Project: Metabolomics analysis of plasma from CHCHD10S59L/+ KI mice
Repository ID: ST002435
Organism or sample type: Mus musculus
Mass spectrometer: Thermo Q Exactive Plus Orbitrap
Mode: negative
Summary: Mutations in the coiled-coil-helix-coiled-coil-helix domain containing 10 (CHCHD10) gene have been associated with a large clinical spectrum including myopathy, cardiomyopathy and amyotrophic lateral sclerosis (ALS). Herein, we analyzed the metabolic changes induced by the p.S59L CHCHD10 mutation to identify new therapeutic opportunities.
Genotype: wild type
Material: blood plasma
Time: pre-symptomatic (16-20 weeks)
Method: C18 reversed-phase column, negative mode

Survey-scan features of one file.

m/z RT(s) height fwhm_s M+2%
351.180 698 5.1e5 4 -
493.291 698 1.7e5 3 -
473.253 698 1.6e5 3 -
415.274 699 3.2e5 3 -
419.167 699 1.7e5 3 -
511.249 699 8.8e5 3 8
293.213 699 2.3e5 4 -
198.113 699 2.0e5 3 -
395.206 699 3.5e5 4 -
379.211 699 2.5e5 4 -
492.355 699 2.2e5 3 -
307.192 699 9.3e5 7 -
463.280 699 1.9e5 4 -
302.026 700 5.9e5 9 38
473.328 700 3.0e5 3 -
375.180 700 1.8e5 4 -
385.235 700 1.8e5 3 -
455.256 700 1.8e5 2 -
117.918 700 8.3e5 2 -
208.098 700 3.7e5 4 -
146.960 700 5.9e5 62 -
213.149 700 3.4e5 6 -
225.150 700 2.6e5 4 -
245.176 700 1.7e5 4 -
197.118 701 3.7e5 4 -
254.176 701 2.6e5 4 -
411.238 701 1.8e5 15 -
421.223 701 1.7e5 5 -
114.933 701 5.6e5 38 -
387.240 701 2.5e5 7 -
353.234 701 4.3e5 5 -
282.208 702 2.1e5 4 -
598.338 702 1.5e5 4 -
117.918 702 7.9e5 3 -
241.145 702 4.0e5 5 -
273.208 702 6.7e5 3 -
351.218 703 3.2e5 10 -
316.250 703 9.5e5 3 -
257.049 703 6.3e5 3 -
286.052 703 3.6e5 3 -
193.087 703 2.5e5 5 -
342.229 704 2.0e5 4 -
499.172 704 3.8e5 3 -
421.156 704 3.2e5 3 36
620.322 704 1.9e5 5 -
379.297 704 2.6e5 3 -
117.918 705 8.1e5 1 -
415.274 705 4.2e5 3 28
493.291 705 2.1e5 2 -
114.989 705 2.0e5 41 -
351.180 705 4.3e5 3 -
118.926 705 3.2e5 9 -
315.218 705 2.3e5 3 -
554.311 705 5.0e5 8 -
256.192 705 3.5e5 3 -
117.918 706 7.5e5 2 -
308.224 706 2.3e5 3 -
183.138 706 1.6e5 3 -
354.229 706 4.9e5 3 -
339.218 706 4.6e5 7 -
365.195 707 4.8e5 4 -
347.146 707 4.5e5 3 -
429.250 707 3.5e5 5 -
415.133 707 2.0e5 3 -
230.997 707 2.0e5 1 -
381.192 707 1.9e5 3 -
185.118 707 1.5e5 4 -
455.275 708 4.4e5 3 16
523.262 708 2.0e5 4 -
557.330 708 1.7e5 5 -
455.256 708 1.6e5 3 -
301.203 709 1.5e5 9 -
269.176 709 5.4e5 5 -
556.327 709 4.4e5 5 -
342.229 710 1.9e5 3 -
313.203 710 2.0e5 5 -
377.271 710 2.0e5 3 -
366.266 711 1.6e5 7 -
117.918 711 8.1e5 3 -
348.232 712 2.1e5 4 -
378.199 712 2.0e5 4 -
118.926 713 3.0e5 14 -
355.211 713 6.1e5 3 -
646.299 713 5.8e5 9 -
279.160 713 4.1e5 3 -
169.086 713 3.6e5 8 -
445.183 713 2.8e5 4 -
714.286 713 2.3e5 7 -
284.224 713 2.2e5 3 -
253.181 713 1.8e5 4 -
377.195 713 8.2e5 4 -
241.181 714 7.4e5 5 -
197.118 714 2.9e5 3 -
209.118 714 2.0e5 2 -
423.199 714 1.9e5 3 -
501.171 714 2.0e5 4 -
311.185 715 5.5e5 3 -
349.203 715 2.9e5 5 -
433.183 715 5.1e5 3 -
379.172 715 2.3e5 3 -
427.166 715 1.7e5 3 -
117.918 715 8.1e5 2 -
296.224 715 2.1e5 5 -
716.302 715 2.8e5 3 -
487.344 715 1.9e5 3 -
349.239 715 1.8e5 3 -
342.229 716 2.6e5 5 -
648.315 717 7.2e5 4 -
281.176 717 1.6e5 12 -
117.918 717 7.9e5 1 -
356.245 717 4.1e5 10 -
647.302 717 1.9e5 9 -
215.165 717 9.2e5 3 -
283.153 717 1.7e5 3 -
201.149 718 5.1e5 11 -
301.239 718 3.2e5 3 -
348.232 718 2.3e5 3 -
249.186 718 1.5e5 5 -
117.918 718 8.1e5 3 -
253.145 718 3.6e5 3 -
134.864 718 1.6e5 28 -
342.265 718 1.5e5 3 -
270.208 719 4.5e5 3 -
327.218 720 6.0e5 5 -
250.112 720 3.7e5 6 -
391.138 720 3.2e5 4 -
315.182 720 2.1e5 7 -
447.199 720 7.9e5 4 -
387.240 720 1.7e5 5 -
239.165 721 4.0e5 3 -
369.276 721 1.7e5 5 -
279.160 721 2.6e5 4 -
239.068 721 2.0e5 3 -
293.176 721 1.7e5 6 -
515.186 721 2.9e5 5 -
441.182 721 1.8e5 5 -
445.183 721 9.8e5 5 -
355.211 721 6.4e5 3 -
513.170 721 2.8e5 5 -
409.133 721 2.3e5 2 -
507.153 721 2.1e5 4 -
448.202 721 1.9e5 4 -
583.174 721 1.5e5 3 -
117.918 722 7.8e5 1 -
209.118 722 4.2e5 3 -
439.166 722 2.8e5 4 -
353.234 722 2.5e5 7 -
423.199 722 2.3e5 4 -
359.208 722 1.9e5 3 -
227.165 722 2.9e5 3 -
437.292 722 1.9e5 3 -
441.316 723 2.9e5 33 -
359.245 723 2.4e5 8 -
285.208 723 2.9e5 5 -
305.174 723 2.3e5 3 -
304.192 724 3.3e5 3 -
211.134 724 2.7e5 3 -
117.918 725 8.5e5 5 -
293.174 725 9.6e5 3 -
313.239 725 7.1e5 7 -
361.161 725 3.1e5 3 -
295.192 725 2.0e5 8 -
384.276 726 2.2e5 4 -
279.197 726 2.1e5 4 -
367.192 726 1.8e5 3 -
255.070 726 1.6e5 7 -
340.250 727 5.7e5 3 -
280.983 727 1.6e5 6 -
604.327 727 2.1e5 5 -
453.334 728 2.0e5 5 -
345.133 729 2.9e5 3 -
441.250 729 1.9e5 5 43
405.229 729 1.7e5 3 -
375.255 729 4.1e5 3 -
229.145 730 4.0e5 3 -
407.281 730 3.8e5 3 -
453.287 730 2.6e5 3 -
112.997 730 1.7e5 3 -
341.234 730 2.2e5 10 -
391.287 730 1.6e5 3 -
117.918 730 8.6e5 4 -
310.239 730 4.7e5 3 -
90.932 730 3.5e5 76 -
383.242 731 5.0e5 3 -
221.155 731 2.6e5 3 -
298.239 731 2.3e5 4 -
267.197 731 8.1e5 4 -
241.181 731 3.3e5 3 -
336.182 731 1.8e5 3 -
451.230 731 1.8e5 3 -
325.239 732 2.4e5 3 -
650.330 732 2.2e5 4 -
377.195 732 3.5e5 5 -
118.926 732 3.1e5 15 -
320.187 732 2.6e5 3 -
379.211 732 2.4e5 4 -
201.113 732 2.3e5 6 -
357.229 732 9.5e5 3 -
648.314 732 3.9e5 10 -
255.197 733 7.9e5 5 -
301.239 733 4.6e5 6 -
415.271 733 4.3e5 3 -
445.183 733 1.7e5 4 -
117.918 733 8.2e5 2 -
325.200 734 2.1e5 4 -
483.363 734 2.2e5 33 -
457.333 735 5.9e5 3 -
365.141 735 1.8e5 30 -
525.321 735 1.5e5 3 -
117.918 735 8.6e5 1 -
171.102 736 7.9e5 14 -
554.311 736 2.6e5 5 -
332.237 737 2.3e5 3 -
453.334 737 2.5e5 3 -
249.032 737 2.1e5 8 -
239.090 737 1.7e5 11 -
256.192 738 3.1e5 3 -
293.213 738 2.8e5 4 -
117.918 738 9.3e5 3 -
229.181 738 4.0e5 3 -
335.223 738 3.9e5 4 -
291.197 739 2.0e5 3 -
164.927 739 4.7e5 218 -
114.989 739 2.0e5 24 -
329.198 740 1.8e5 4 -
357.229 740 7.1e5 3 -
393.227 740 2.5e5 5 -
379.211 740 2.0e5 4 -
371.244 740 8.4e5 6 -
295.228 740 4.1e5 3 -
301.239 741 4.1e5 3 -
215.165 742 2.6e5 11 -
146.960 742 6.0e5 64 -
340.250 742 6.5e5 5 -
297.208 742 1.8e5 10 -
412.308 742 1.6e5 8 -
383.242 743 4.8e5 3 -
503.339 743 3.3e5 3 -
451.230 743 1.6e5 3 -
457.333 743 7.2e5 3 -
393.250 743 6.1e5 3 -
192.928 743 5.2e5 151 -
525.321 743 3.5e5 3 -
255.197 743 2.8e5 7 -
593.308 743 1.7e5 2 -
278.916 743 1.8e5 9 -
117.918 744 1.0e6 5 -
241.181 744 8.9e5 4 -
344.281 744 4.3e5 4 -
337.200 744 2.4e5 6 -
332.237 744 2.3e5 3 29
313.182 744 3.5e5 3 -
330.221 745 3.2e5 5 32
513.245 745 2.1e5 4 -
381.169 745 1.6e5 3 -
307.190 745 1.0e6 3 -
445.258 745 5.8e5 3 -
375.177 745 3.5e5 3 -
119.034 745 3.8e5 75 -
513.137 745 2.2e5 20 -
270.216 745 2.9e5 7 -
378.227 745 2.2e5 3 -
543.261 746 2.6e5 3 -
117.918 746 9.9e5 1 -
267.197 746 4.0e5 5 -
291.161 747 5.5e5 5 -
445.150 747 4.2e5 21 -
317.213 747 4.1e5 3 -
323.223 747 2.7e5 5 -
555.216 747 2.2e5 3 -
561.271 747 2.1e5 4 -
309.102 749 2.1e5 11 -
112.972 750 1.5e5 2 -
117.918 750 9.5e5 1 -
339.216 750 5.3e5 6 -
312.255 750 3.8e5 3 -
461.214 750 2.9e5 3 -
483.306 750 2.3e5 4 -
393.227 750 8.4e5 3 -
115.932 750 2.0e5 3 -
369.228 750 1.9e5 4 -
243.947 750 1.8e5 38 -
146.997 751 2.1e5 20 -
407.204 751 1.9e5 6 -
117.918 751 9.7e5 2 -
514.285 751 7.1e5 7 -
554.311 751 2.4e5 4 -
543.261 752 2.1e5 4 -
145.924 752 1.5e5 1 -
281.213 753 2.1e5 5 -
243.160 753 2.0e5 4 -
443.302 753 2.5e5 7 -
223.110 754 1.6e5 7 -
431.203 754 6.5e5 3 -
194.924 754 2.3e5 119 -
117.918 754 9.3e5 3 -
499.191 754 2.1e5 3 -
297.207 754 3.3e5 3 -
337.239 754 1.8e5 4 -
385.260 755 8.8e5 3 -
261.044 755 2.0e5 23 -
407.242 755 1.8e5 4 -
582.342 755 6.1e5 6 -
397.308 756 3.1e5 5 -
583.346 756 1.9e5 8 -
561.271 756 1.8e5 5 -
355.250 757 2.5e5 4 -
412.308 757 1.7e5 4 -
335.060 757 3.0e5 12 -
373.224 757 1.5e5 2 -
117.918 757 1.1e6 9 -
361.200 757 9.3e5 6 -
429.188 757 4.0e5 6 -
279.128 758 2.7e5 20 -
304.084 759 3.3e5 8 -
374.907 759 1.7e5 47 -
619.290 760 3.0e5 34 -
512.269 760 1.8e5 7 -
545.277 760 5.0e5 5 -
339.216 760 2.1e5 3 -
481.366 760 1.9e5 3 -
311.185 761 2.8e5 2 -
333.205 761 1.8e5 3 -
312.227 761 1.8e5 6 -
315.254 761 3.7e5 4 -
469.365 762 4.2e5 2 -
260.917 762 2.4e5 116 -
373.177 762 2.0e5 3 32
232.915 762 1.5e5 79 -
311.223 763 8.2e5 6 -
576.865 763 2.1e5 40 -
321.205 764 3.6e5 3 -
229.181 765 2.0e5 17 -
269.213 765 9.9e5 4 -
315.057 765 6.6e5 3 53
337.200 765 2.1e5 3 -
343.228 765 4.3e5 3 -
117.918 766 1.1e6 2 -
387.216 766 5.5e5 3 -
455.204 766 2.1e5 3 -
540.332 766 1.9e5 30 -
92.928 766 1.7e5 87 -
255.197 767 3.9e5 3 -
339.216 767 1.9e5 4 -
271.228 767 1.0e6 3 -
373.177 768 2.3e5 4 30
305.189 768 3.6e5 3 -
311.202 768 1.5e5 3 -
459.274 768 4.4e5 3 -
398.887 768 1.8e5 54 -
527.261 768 1.6e5 3 -
304.915 768 5.2e5 132 -
299.920 768 1.9e5 89 -
512.300 769 1.0e6 6 5
437.291 769 5.0e5 3 -
330.900 769 1.6e5 78 -
385.260 769 7.3e5 3 -
281.143 769 4.4e5 13 -
580.288 769 2.6e5 5 -
407.242 769 1.8e5 4 -
471.334 769 1.6e5 4 -
481.365 769 2.3e5 2 -
440.890 770 3.5e5 85 -
523.305 770 2.3e5 5 -
117.918 770 1.1e6 5 -
455.318 770 9.3e5 5 -
501.323 770 2.0e5 5 -
100.925 771 3.2e5 10 -
718.857 771 1.8e5 22 -
114.933 772 6.4e5 38 -
185.118 772 5.8e5 16 -
368.890 772 1.5e5 52 -
104.953 772 2.4e5 61 -
397.114 772 1.7e5 4 -
365.231 772 6.4e5 4 -
433.219 772 3.0e5 4 -
264.161 772 1.5e5 4 -
561.271 773 8.7e5 2 7
431.203 773 3.5e5 5 -
380.109 773 2.4e5 3 -
314.234 773 2.3e5 3 -
279.164 773 2.3e5 30 -
363.216 773 7.6e5 5 -
100.932 773 1.9e5 45 -
533.092 773 1.5e5 3 -
283.228 774 3.5e5 7 -
328.099 774 2.1e5 3 -
285.244 774 6.2e5 3 -
299.096 774 4.1e5 3 -
319.228 775 3.5e5 3 -
265.132 775 3.2e5 8 -
475.307 775 2.2e5 3 -
339.216 775 2.0e5 3 -
414.323 775 1.9e5 5 -
271.228 775 8.9e5 3 -
332.116 775 3.3e5 7 -
306.920 776 2.6e5 81 -
429.301 776 1.8e5 3 -
328.904 776 3.7e5 122 -
586.316 776 4.3e5 7 -
